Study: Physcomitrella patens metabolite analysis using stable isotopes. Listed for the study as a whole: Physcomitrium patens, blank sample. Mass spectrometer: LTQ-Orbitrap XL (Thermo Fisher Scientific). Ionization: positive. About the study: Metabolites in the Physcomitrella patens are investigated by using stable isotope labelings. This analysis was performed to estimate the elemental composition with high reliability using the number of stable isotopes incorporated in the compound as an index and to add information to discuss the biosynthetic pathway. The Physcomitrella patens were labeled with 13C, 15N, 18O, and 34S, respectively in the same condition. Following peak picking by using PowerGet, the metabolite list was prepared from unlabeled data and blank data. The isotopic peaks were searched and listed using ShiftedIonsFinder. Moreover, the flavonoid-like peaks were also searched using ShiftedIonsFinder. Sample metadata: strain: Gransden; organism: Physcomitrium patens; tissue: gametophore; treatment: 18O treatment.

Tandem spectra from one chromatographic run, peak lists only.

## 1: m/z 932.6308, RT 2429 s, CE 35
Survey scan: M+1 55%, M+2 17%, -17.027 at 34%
{"mz": [307.2006,313.3021,335.3661,387.3379,405.2619,409.3563,491.2796,565.6732,573.4425,574.5012,591.2532,653.4094,654.3456,655.4678,656.2786,681.3448,683.4161,771.5716,774.6688,851.4276,896.3918,910.0210], "intensity": [6,8,6,5,16,8,6,6,19,10,81,88,7,100,19,27,23,12,7,6,7,7]}

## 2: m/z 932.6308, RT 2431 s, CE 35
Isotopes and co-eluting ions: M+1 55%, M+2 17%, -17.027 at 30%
{"mz": [313.2479,317.3176,335.3101,573.4400,588.4909,589.5178,591.1931,735.3871,753.1993], "intensity": [19,2,20,37,3,3,100,7,2]}

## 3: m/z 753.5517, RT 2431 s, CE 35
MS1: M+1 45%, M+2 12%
{"mz": [313.3329,387.3096,393.1555,478.6879,479.3202,491.3885,493.5065,556.8968,572.7963,590.4389,591.6926,611.2796,641.5303,671.6776,675.3564,680.2120,683.3086,699.0031,711.8116,717.4180,733.5311,735.3308], "intensity": [14,10,20,12,9,10,12,14,10,13,15,11,9,13,10,12,9,14,18,24,9,100]}

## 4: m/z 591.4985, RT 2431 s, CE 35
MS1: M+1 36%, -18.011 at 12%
{"mz": [243.1890,261.2774,279.2947,313.3070,317.3217,335.2193,499.4776,573.3494], "intensity": [5,21,3,61,16,52,2,100]}

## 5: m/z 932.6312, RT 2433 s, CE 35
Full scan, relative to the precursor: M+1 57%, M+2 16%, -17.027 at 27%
{"mz": [313.3781,317.1359,335.2190,573.4084,588.4368,589.4969,590.6693,591.3885,735.3575], "intensity": [25,2,22,43,4,3,12,100,8]}

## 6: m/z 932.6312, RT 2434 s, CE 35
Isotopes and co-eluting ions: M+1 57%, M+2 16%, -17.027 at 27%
{"mz": [313.3312,335.3893,493.4386,573.4750,574.2342,591.2928,592.1409,651.7151,653.4539,655.4083,656.3688,681.1651,681.8294,683.4392,684.4524,735.0726,847.7034,895.2797,912.1146,914.9294,915.5593,923.9517], "intensity": [36,37,12,38,7,100,12,7,100,79,20,29,9,47,9,32,10,8,9,9,7,9]}

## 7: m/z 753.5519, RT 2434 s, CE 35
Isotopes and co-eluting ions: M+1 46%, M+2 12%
{"mz": [313.3029,335.1642,369.0961,387.2591,388.9917,443.5395,481.4650,497.0826,565.4394,573.2965,587.8773,644.6826,657.8461,674.7968,675.4637,686.5698,699.2893,707.2359,709.2341,717.2358,735.1904,735.7939], "intensity": [14,8,7,9,8,10,13,16,6,13,8,6,14,17,15,8,18,8,8,23,100,11]}

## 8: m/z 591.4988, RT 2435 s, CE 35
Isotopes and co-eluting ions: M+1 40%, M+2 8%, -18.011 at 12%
{"mz": [243.1893,261.2027,279.2657,313.2962,317.3466,335.2551,573.3804], "intensity": [5,16,3,61,13,46,100]}

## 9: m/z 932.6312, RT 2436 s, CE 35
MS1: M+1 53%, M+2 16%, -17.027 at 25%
{"mz": [313.2840,317.2765,335.2545,573.4603,588.4464,589.4329,591.2215,735.3466], "intensity": [22,2,21,41,3,2,100,8]}

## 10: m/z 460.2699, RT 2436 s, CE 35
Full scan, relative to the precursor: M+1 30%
{"mz": [277.1083,281.0139,295.1259,397.1920,415.0424], "intensity": [3,4,8,5,100]}

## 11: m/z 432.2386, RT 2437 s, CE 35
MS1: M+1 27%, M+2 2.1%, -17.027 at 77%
{"mz": [414.5023,415.1086], "intensity": [28,100]}

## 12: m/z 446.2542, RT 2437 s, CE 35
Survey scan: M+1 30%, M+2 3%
{"mz": [280.9799,295.0141,397.1474,415.0683], "intensity": [4,6,5,100]}

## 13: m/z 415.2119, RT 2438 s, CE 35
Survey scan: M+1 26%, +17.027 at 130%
{"mz": [117.1515,119.1296,127.0634,133.1410,145.1024,151.1458,217.0306,246.9822,258.9440,277.1200,279.2049,295.1085,397.0527], "intensity": [3,100,9,16,4,5,4,9,4,16,11,41,9]}

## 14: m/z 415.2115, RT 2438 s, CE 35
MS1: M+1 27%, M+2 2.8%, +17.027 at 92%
{"mz": [117.1301,119.1301,127.0816,133.0768,145.1548,217.0911,246.9891,259.0339,276.9622,278.2124,279.1533,295.0482,397.2014], "intensity": [4,100,12,21,4,3,9,6,23,3,12,54,15]}

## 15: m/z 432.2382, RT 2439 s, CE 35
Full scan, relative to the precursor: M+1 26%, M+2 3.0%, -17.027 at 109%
{"mz": [414.9610], "intensity": [100]}

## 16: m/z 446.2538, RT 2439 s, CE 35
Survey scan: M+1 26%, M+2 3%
{"mz": [281.0425,295.0797,397.2765,415.0647], "intensity": [4,7,5,100]}

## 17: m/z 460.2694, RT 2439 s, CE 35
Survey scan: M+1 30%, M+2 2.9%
{"mz": [277.1137,281.0070,295.1466,397.1416,415.0576], "intensity": [2,4,6,5,100]}

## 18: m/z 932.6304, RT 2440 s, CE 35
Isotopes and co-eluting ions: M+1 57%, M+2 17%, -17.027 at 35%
{"mz": [310.2744,335.3681,519.3618,555.1550,562.8052,570.4252,573.5674,581.3467,589.5048,591.1938,650.1443,653.3080,655.3316,681.2283,682.9831,683.8737,686.8172,734.5542,752.3463,771.7748,871.7274,914.6454], "intensity": [6,5,11,6,8,5,31,6,13,100,8,32,9,30,14,13,5,6,5,10,11,5]}

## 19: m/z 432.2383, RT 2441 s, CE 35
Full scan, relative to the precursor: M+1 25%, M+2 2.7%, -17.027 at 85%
{"mz": [414.2865,415.0742], "intensity": [15,100]}

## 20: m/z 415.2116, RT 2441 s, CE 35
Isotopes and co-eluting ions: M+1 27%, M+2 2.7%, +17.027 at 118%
{"mz": [117.1086,119.0806,127.0474,133.0716,145.0404,151.0486,217.0689,246.9732,258.9977,277.0060,279.1331,295.0132,397.2176], "intensity": [3,100,8,18,3,4,2,11,5,19,9,41,7]}

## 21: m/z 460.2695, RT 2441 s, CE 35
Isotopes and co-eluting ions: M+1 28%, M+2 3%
{"mz": [277.1609,281.1806,295.1271,397.1701,415.0249], "intensity": [3,5,8,6,100]}

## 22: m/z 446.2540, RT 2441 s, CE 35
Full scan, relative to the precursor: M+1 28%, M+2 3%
{"mz": [281.1754,295.1676,397.1631,415.0294], "intensity": [3,6,5,100]}

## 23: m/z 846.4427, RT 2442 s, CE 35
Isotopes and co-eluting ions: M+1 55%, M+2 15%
{"mz": [261.1244,381.0779,427.1757,441.0901,479.3629,507.6111,526.5826,589.1015,591.1469,610.6651,640.0502,668.5462,672.7814,675.9219,683.6729,717.1448,730.1147,793.4944,802.4372,808.5245,827.4711,828.4771], "intensity": [7,14,28,39,9,41,19,12,34,30,21,14,24,44,41,31,8,28,53,50,100,51]}

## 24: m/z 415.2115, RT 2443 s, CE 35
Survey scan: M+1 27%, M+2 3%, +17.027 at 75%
{"mz": [117.1344,119.1023,127.0572,133.1048,145.0138,151.1337,217.0262,247.0011,258.9481,276.9812,279.1422,295.0607,397.1339], "intensity": [3,100,11,20,3,4,3,8,7,23,12,61,18]}

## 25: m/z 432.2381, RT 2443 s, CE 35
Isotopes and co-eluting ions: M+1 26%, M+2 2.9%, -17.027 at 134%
{"mz": [415.0010], "intensity": [100]}

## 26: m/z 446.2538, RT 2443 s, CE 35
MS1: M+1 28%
{"mz": [281.1615,295.1377,397.1962,415.0355], "intensity": [3,5,5,100]}

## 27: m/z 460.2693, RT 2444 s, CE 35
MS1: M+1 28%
{"mz": [277.0801,281.1985,295.0229,397.2090,415.0376], "intensity": [3,5,6,5,100]}

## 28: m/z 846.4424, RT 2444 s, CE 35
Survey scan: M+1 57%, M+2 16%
{"mz": [354.3417,396.1114,420.4433,533.4429,614.3566,688.0969,698.0411,700.1776,715.4250,716.5278,730.8721,744.5619,758.6597,762.5749,786.3268,786.9677,792.5917,802.2336,810.1569,824.2468,827.4123,828.3960], "intensity": [28,25,42,88,59,37,20,39,21,13,15,48,34,54,43,18,57,99,44,46,17,100]}

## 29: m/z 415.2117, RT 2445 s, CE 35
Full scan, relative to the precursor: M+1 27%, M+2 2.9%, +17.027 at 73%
{"mz": [117.1153,119.1230,120.1259,127.0959,133.1746,145.1068,151.1666,246.9261,259.0183,277.0627,279.1578,294.9841,296.0795,397.2394], "intensity": [2,100,4,12,18,4,4,10,6,26,9,59,2,17]}

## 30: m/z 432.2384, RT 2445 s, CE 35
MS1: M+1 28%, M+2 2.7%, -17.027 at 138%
{"mz": [415.1742], "intensity": [100]}

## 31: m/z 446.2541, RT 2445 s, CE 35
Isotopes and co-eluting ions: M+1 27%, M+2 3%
{"mz": [280.9809,295.0295,397.2374,415.0139], "intensity": [4,6,5,100]}

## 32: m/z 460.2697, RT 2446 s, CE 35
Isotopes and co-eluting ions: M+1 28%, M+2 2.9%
{"mz": [277.0943,281.0083,295.1997,397.1944,415.0552], "intensity": [3,5,8,5,100]}

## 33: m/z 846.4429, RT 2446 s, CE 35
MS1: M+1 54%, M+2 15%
{"mz": [313.2892,367.0659,431.0635,505.7385,513.5818,590.2358,639.7651,680.3397,683.3875,713.3676,749.2645,753.7579,757.4700,783.3076,787.0456,801.2973,810.4125,813.6309,818.0955,826.7851,827.6201,828.4811], "intensity": [16,12,16,12,14,46,12,23,71,20,14,13,14,24,19,23,12,22,34,39,48,100]}

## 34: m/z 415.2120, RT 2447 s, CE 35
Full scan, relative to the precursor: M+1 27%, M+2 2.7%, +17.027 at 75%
{"mz": [117.1561,119.0976,127.1056,133.0573,145.0100,151.1324,247.0643,259.0996,276.9812,279.1496,295.0303,397.1369], "intensity": [4,100,12,18,4,4,8,6,25,12,64,18]}

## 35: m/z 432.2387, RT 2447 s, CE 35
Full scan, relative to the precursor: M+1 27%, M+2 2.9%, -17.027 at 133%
{"mz": [414.4531,415.0947], "intensity": [15,100]}

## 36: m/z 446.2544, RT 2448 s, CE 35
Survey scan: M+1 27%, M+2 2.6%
{"mz": [281.1812,295.0451,397.2103,415.0055], "intensity": [4,7,5,100]}

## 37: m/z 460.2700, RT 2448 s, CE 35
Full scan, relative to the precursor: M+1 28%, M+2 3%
{"mz": [281.1095,295.1419,397.1401,415.0923], "intensity": [4,8,6,100]}

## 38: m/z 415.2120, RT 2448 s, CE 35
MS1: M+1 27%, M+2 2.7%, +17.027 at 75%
{"mz": [119.0550,120.0791,127.1237,128.1231,133.0951,144.9294,151.0403,152.1270,246.9499,248.0240,258.9955,260.0394,276.9729,278.0740,279.0672,280.0793,295.0811,296.1169,327.7085,375.3490,397.2796,398.3038], "intensity": [100,71,13,5,21,3,3,4,7,7,6,4,19,18,5,11,34,30,3,3,4,10]}

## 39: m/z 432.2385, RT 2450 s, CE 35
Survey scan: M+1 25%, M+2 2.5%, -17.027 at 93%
{"mz": [414.9770], "intensity": [100]}

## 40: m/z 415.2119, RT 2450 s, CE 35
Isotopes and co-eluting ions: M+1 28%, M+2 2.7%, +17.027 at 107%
{"mz": [117.0560,119.1049,127.1324,145.0819,151.1001,216.9445,246.9202,259.0957,276.9625,279.1498,295.1415,397.1121], "intensity": [2,100,10,3,5,2,9,5,20,10,33,7]}

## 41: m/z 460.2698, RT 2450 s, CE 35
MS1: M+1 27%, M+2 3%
{"mz": [277.0534,280.9863,295.0757,397.1329,415.0765], "intensity": [3,5,8,5,100]}

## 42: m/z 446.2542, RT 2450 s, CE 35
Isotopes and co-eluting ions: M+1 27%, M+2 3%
{"mz": [281.0109,295.0293,397.1852,415.0832], "intensity": [4,6,5,100]}

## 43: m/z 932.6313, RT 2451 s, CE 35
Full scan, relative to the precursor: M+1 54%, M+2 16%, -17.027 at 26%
{"mz": [299.3292,313.2157,335.2333,370.3550,405.2791,477.3233,516.6531,572.5684,573.4213,588.4241,591.4158,653.5444,655.5839,681.4650,683.4737,714.8931,748.0974,870.3276,885.6987,888.6929,911.6334,913.6559], "intensity": [14,25,32,11,9,6,6,6,28,6,100,33,35,12,36,7,11,5,9,14,6,10]}

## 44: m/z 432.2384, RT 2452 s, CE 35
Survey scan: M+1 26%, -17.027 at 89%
{"mz": [414.4425,415.0869], "intensity": [23,100]}

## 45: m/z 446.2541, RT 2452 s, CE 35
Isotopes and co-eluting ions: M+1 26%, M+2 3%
{"mz": [281.0457,295.1165,397.2026,415.0384], "intensity": [4,6,5,100]}

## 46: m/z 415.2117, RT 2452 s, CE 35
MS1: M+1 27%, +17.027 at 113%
{"mz": [119.0978,127.0820,133.0674,145.0476,247.0234,259.0848,277.0441,279.2001,295.0933,397.1425], "intensity": [100,10,20,4,8,4,20,12,42,7]}

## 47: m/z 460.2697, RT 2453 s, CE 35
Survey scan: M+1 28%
{"mz": [277.0057,279.2538,281.0830,295.0862,397.1638,414.6595,415.2729], "intensity": [3,2,5,8,8,22,100]}

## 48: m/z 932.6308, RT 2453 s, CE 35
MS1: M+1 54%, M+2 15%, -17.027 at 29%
{"mz": [313.2247,317.2961,330.7717,335.0426,347.3487,357.3674,404.8000,451.0715,561.4469,572.6418,573.5314,591.0361,624.5107,625.8002,653.2671,675.1060,681.4362,683.4431,857.5412,908.6299,912.8648,913.7465], "intensity": [38,3,7,19,9,5,4,3,5,3,14,100,5,4,53,14,8,6,5,2,10,10]}

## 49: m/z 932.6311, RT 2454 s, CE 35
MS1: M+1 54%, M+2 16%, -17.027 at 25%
{"mz": [313.2573,317.3657,335.2345,573.4083,587.4235,588.4816,589.4144,590.6506,591.2804,653.3623,735.3923], "intensity": [24,2,23,43,3,3,2,15,100,3,7]}

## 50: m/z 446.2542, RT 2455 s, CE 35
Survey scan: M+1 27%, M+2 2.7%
{"mz": [281.1343,295.2104,397.1925,415.0546], "intensity": [4,5,5,100]}

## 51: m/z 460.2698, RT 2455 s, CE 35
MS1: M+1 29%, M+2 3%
{"mz": [277.0973,280.9848,295.0491,397.1548,415.0581], "intensity": [2,5,9,6,100]}

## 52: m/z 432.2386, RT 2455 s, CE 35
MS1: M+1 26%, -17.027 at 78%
{"mz": [414.2714,415.0057], "intensity": [14,100]}

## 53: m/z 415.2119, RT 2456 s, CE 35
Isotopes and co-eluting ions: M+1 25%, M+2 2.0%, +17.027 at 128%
{"mz": [117.0888,119.1154,127.0168,133.0634,145.0447,151.1484,246.9589,259.1766,277.0158,279.1816,295.0763,397.1979], "intensity": [3,100,11,20,3,6,8,6,21,12,46,13]}

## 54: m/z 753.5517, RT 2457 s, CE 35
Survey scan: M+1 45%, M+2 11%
{"mz": [313.3362,335.3881,446.3736,461.3632,473.1941,479.3903,497.5102,565.1590,573.3453,582.0712,587.8372,591.2357,595.9504,625.3746,633.4677,641.5057,671.5541,675.2696,696.0612,699.6223,717.5829,735.2661], "intensity": [14,5,6,8,5,12,6,6,5,9,5,8,5,5,11,7,5,17,5,5,22,100]}

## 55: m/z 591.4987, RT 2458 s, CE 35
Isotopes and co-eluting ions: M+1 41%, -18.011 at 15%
{"mz": [243.2623,261.2613,299.2740,313.2476,317.2471,335.3168,499.4512,573.4052], "intensity": [7,16,2,62,17,49,3,100]}

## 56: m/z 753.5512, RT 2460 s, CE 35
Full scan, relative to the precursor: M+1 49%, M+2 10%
{"mz": [317.2844,350.8058,369.1467,423.2686,461.1652,469.2877,493.5049,497.2247,501.4605,573.7242,607.4658,633.5004,636.3313,653.8027,657.4453,675.2473,685.6093,699.0947,709.9904,717.4827,734.5696,735.5698], "intensity": [17,9,8,10,18,8,7,16,11,12,16,17,7,9,13,32,9,7,9,22,34,100]}

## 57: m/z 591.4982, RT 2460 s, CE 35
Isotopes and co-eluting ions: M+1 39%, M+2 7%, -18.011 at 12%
{"mz": [261.2653,279.1910,312.7969,317.3581,335.2829,499.3422,517.3466,572.8350,573.5283], "intensity": [23,3,5,16,50,3,2,8,100]}

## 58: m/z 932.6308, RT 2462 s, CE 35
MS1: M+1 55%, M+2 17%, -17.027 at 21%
{"mz": [313.2429,317.2554,335.2768,573.3732,588.4062,589.4989,591.1890,734.8941,735.5218], "intensity": [22,3,22,38,3,3,100,2,7]}

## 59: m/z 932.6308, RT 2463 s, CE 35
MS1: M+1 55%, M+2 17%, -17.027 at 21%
{"mz": [313.3393,335.3613,467.5070,491.4799,493.3233,573.1963,591.2668,592.2774,653.3177,654.4410,655.4547,656.5144,681.4965,683.4374,684.5023,771.2010,802.1825,821.5395,869.4572,882.8039,914.8986,915.7681], "intensity": [15,18,4,7,7,20,51,19,100,17,39,3,12,17,4,3,9,4,4,3,5,3]}

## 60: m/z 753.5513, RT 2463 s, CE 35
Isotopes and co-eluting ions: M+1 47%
{"mz": [243.2305,253.1443,313.2937,351.0692,387.4188,405.0259,422.9942,484.3265,554.8447,573.7335,585.2147,623.4598,633.1949,641.9474,647.5269,672.9185,675.1038,689.8143,693.2054,699.5236,707.5002,735.1342], "intensity": [5,6,23,8,7,7,5,6,10,6,5,6,13,5,7,9,5,7,5,12,12,100]}
